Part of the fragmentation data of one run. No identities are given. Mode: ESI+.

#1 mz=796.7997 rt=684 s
{409.267, 8.3};
{410.274, 7.1};
{416.277, 6.4};
{435.303, 5.9};
{438.287, 8.8};
{447.290, 6.0};
{467.308, 11.5};
{474.319, 7.8};
{496.333, 11.6};
{554.367, 9.3};
{571.380, 6.3};
{583.396, 6.4};
{612.419, 5.7};
{641.943, 5.5};
{670.963, 8.1};
{699.484, 6.5};
{758.017, 6.9};
{796.800, 100.0}

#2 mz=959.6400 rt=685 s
{157.124, 3.7};
{307.265, 2.6};
{475.284, 4.9};
{533.330, 3.8};
{591.362, 4.3};
{649.417, 5.4};
{707.446, 3.2};
{707.489, 2.2};
{823.536, 4.0};
{936.631, 2.9};
{940.625, 2.4};
{957.175, 6.3};
{957.691, 2.2};
{959.636, 100.0}

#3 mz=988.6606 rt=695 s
{99.081, 3.6};
{157.121, 4.7};
{229.143, 3.6};
{417.244, 8.9};
{475.281, 4.7};
{533.332, 3.7};
{649.415, 5.9};
{707.447, 5.7};
{765.493, 6.3};
{823.534, 3.5};
{824.557, 3.3};
{986.168, 5.2};
{986.687, 5.9};
{988.659, 100.0}

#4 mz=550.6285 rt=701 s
{548.583, 4.8};
{550.630, 100.0}

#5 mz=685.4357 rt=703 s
{683.445, 3.8};
{685.438, 100.0}

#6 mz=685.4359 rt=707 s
{685.436, 100.0}

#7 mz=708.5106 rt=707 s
{439.197, 5.1};
{440.205, 4.9};
{495.266, 72.8};
{496.270, 27.5};
{497.274, 4.5};
{551.328, 99.5};
{552.333, 36.7};
{553.334, 8.0};
{607.391, 100.0};
{608.395, 42.4};
{609.401, 8.7};
{663.455, 68.9};
{664.459, 31.1};
{665.461, 6.8};
{705.443, 4.4};
{706.123, 4.5}

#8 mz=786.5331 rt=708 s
{123.091, 13.1};
{124.088, 100.0};
{125.083, 29.4};
{438.283, 4.9};
{473.974, 4.2};
{495.263, 11.2};
{532.353, 4.8};
{551.328, 20.2};
{552.334, 8.3};
{607.390, 14.6};
{608.401, 7.5};
{663.451, 15.9};
{664.459, 9.5}

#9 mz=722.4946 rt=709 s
{495.263, 5.3};
{496.269, 7.5};
{551.326, 13.7};
{607.395, 11.4};
{663.460, 4.4};
{685.437, 100.0};
{686.443, 20.4}

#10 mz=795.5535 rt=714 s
{118.095, 38.0};
{380.244, 48.4};
{409.271, 43.0};
{438.289, 51.1};
{454.970, 53.4};
{467.807, 37.5};
{473.978, 42.1};
{493.655, 39.8};
{496.325, 54.3};
{496.836, 34.4};
{512.669, 48.4};
{513.026, 42.5};
{525.353, 43.9};
{532.022, 46.1};
{532.354, 39.4};
{551.365, 40.7};
{554.877, 43.4};
{583.889, 36.2};
{584.389, 53.9};
{612.908, 36.2};
{670.461, 40.3};
{728.502, 100.0};
{786.549, 35.3};
{793.488, 49.3}

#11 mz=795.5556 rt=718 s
{371.241, 44.8};
{380.245, 53.9};
{396.927, 36.6};
{409.265, 52.5};
{416.273, 50.2};
{435.293, 51.1};
{438.292, 67.4};
{454.968, 47.1};
{467.308, 52.5};
{473.977, 37.5};
{493.332, 43.4};
{493.662, 38.0};
{496.332, 58.8};
{496.842, 81.9};
{505.332, 35.7};
{525.355, 52.9};
{525.853, 42.5};
{533.030, 38.0};
{551.707, 39.4};
{552.039, 49.3};
{554.376, 100.0};
{559.514, 48.0};
{583.395, 64.3};
{612.914, 71.0};
{670.463, 75.1};
{671.466, 34.4};
{699.984, 51.6};
{728.510, 44.8};
{737.495, 39.8};
{786.554, 34.4};
{793.496, 59.3}

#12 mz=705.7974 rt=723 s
{551.326, 7.5};
{690.471, 8.9};
{705.800, 100.0}

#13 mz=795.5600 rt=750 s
{226.951, 73.8};
{244.175, 43.3};
{409.268, 67.9};
{415.941, 71.1};
{416.277, 44.4};
{438.291, 76.5};
{467.315, 41.7};
{474.315, 53.5};
{493.328, 77.0};
{496.324, 47.1};
{513.348, 42.2};
{525.345, 48.7};
{525.847, 40.6};
{554.869, 84.5};
{583.395, 54.0};
{584.393, 42.2};
{612.414, 62.0};
{641.432, 48.1};
{641.937, 50.8};
{642.433, 43.8};
{670.457, 70.1};
{699.985, 56.2};
{729.001, 61.5};
{793.499, 100.0}

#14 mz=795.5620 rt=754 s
{342.216, 49.1};
{380.245, 98.2};
{389.251, 46.8};
{409.265, 67.8};
{415.947, 47.4};
{438.288, 47.9};
{438.791, 75.4};
{447.286, 52.6};
{454.964, 97.1};
{467.306, 65.5};
{473.990, 64.9};
{525.351, 63.7};
{532.022, 57.9};
{532.352, 81.9};
{551.705, 46.2};
{554.367, 76.6};
{554.875, 66.7};
{571.057, 49.1};
{571.722, 49.1};
{612.410, 53.8};
{641.435, 60.8};
{670.451, 97.7};
{699.475, 57.3};
{729.001, 55.6};
{729.519, 51.5};
{757.518, 100.0};
{758.030, 60.3};
{793.490, 62.0}

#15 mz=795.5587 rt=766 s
{99.085, 52.5};
{158.960, 44.2};
{247.825, 45.8};
{377.250, 56.9};
{396.922, 45.3};
{409.262, 70.2};
{415.940, 55.2};
{429.290, 53.0};
{435.966, 58.0};
{436.280, 60.2};
{438.290, 52.5};
{438.787, 58.0};
{447.286, 52.5};
{467.314, 53.6};
{496.331, 81.8};
{505.334, 46.4};
{513.008, 72.9};
{525.343, 42.5};
{525.850, 50.8};
{532.361, 60.8};
{554.376, 94.5};
{554.873, 55.2};
{583.404, 73.5};
{612.414, 77.3};
{641.436, 100.0};
{670.458, 49.2};
{699.486, 89.0};
{699.985, 45.8};
{728.507, 76.8};
{737.499, 53.6};
{757.523, 71.3};
{793.490, 53.6};
{795.548, 52.5}

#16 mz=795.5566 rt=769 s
{186.124, 57.8};
{215.147, 39.2};
{380.740, 38.2};
{409.267, 79.9};
{435.294, 39.7};
{438.293, 69.9};
{454.971, 55.3};
{455.304, 75.9};
{467.305, 47.7};
{473.983, 54.8};
{493.329, 81.9};
{493.670, 57.3};
{496.328, 46.2};
{496.826, 58.3};
{512.681, 47.2};
{513.360, 39.2};
{525.348, 44.7};
{525.856, 59.3};
{532.365, 66.8};
{551.706, 46.2};
{554.879, 47.2};
{612.420, 82.4};
{612.916, 41.7};
{641.433, 100.0};
{641.929, 51.3};
{670.451, 40.7};
{699.484, 62.8};
{699.979, 40.7};
{728.484, 44.2};
{729.003, 47.2};
{757.508, 71.9};
{793.485, 39.7}

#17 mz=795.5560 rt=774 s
{158.969, 65.2};
{186.120, 52.4};
{380.242, 51.2};
{415.929, 51.8};
{467.805, 46.3};
{493.661, 88.4};
{493.997, 68.9};
{496.330, 67.7};
{513.014, 65.9};
{554.370, 82.9};
{583.395, 93.9};
{641.437, 79.2};
{641.940, 82.9};
{670.461, 47.6};
{729.007, 51.8};
{757.522, 65.9};
{793.487, 100.0}

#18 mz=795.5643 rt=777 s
{158.962, 74.4};
{226.953, 53.7};
{380.249, 53.7};
{415.942, 51.8};
{416.271, 46.3};
{438.283, 78.7};
{447.296, 55.5};
{454.969, 48.2};
{455.301, 92.7};
{467.308, 64.6};
{474.316, 75.6};
{493.328, 84.1};
{496.306, 49.4};
{512.681, 97.6};
{532.355, 92.7};
{583.395, 73.8};
{612.411, 46.9};
{641.429, 68.3};
{670.446, 55.5};
{700.485, 78.0};
{793.504, 100.0};
{795.559, 46.3}

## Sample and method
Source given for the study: food metagenome
Acquired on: maXis
Preparation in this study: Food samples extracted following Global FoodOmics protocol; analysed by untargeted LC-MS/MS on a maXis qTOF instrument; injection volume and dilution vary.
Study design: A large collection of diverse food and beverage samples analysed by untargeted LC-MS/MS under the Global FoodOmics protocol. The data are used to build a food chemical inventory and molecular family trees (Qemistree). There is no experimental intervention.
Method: dilution 1x
Material: BDK citrus hops, kombucha
Dataset: GFOP - subsets - Qemistree
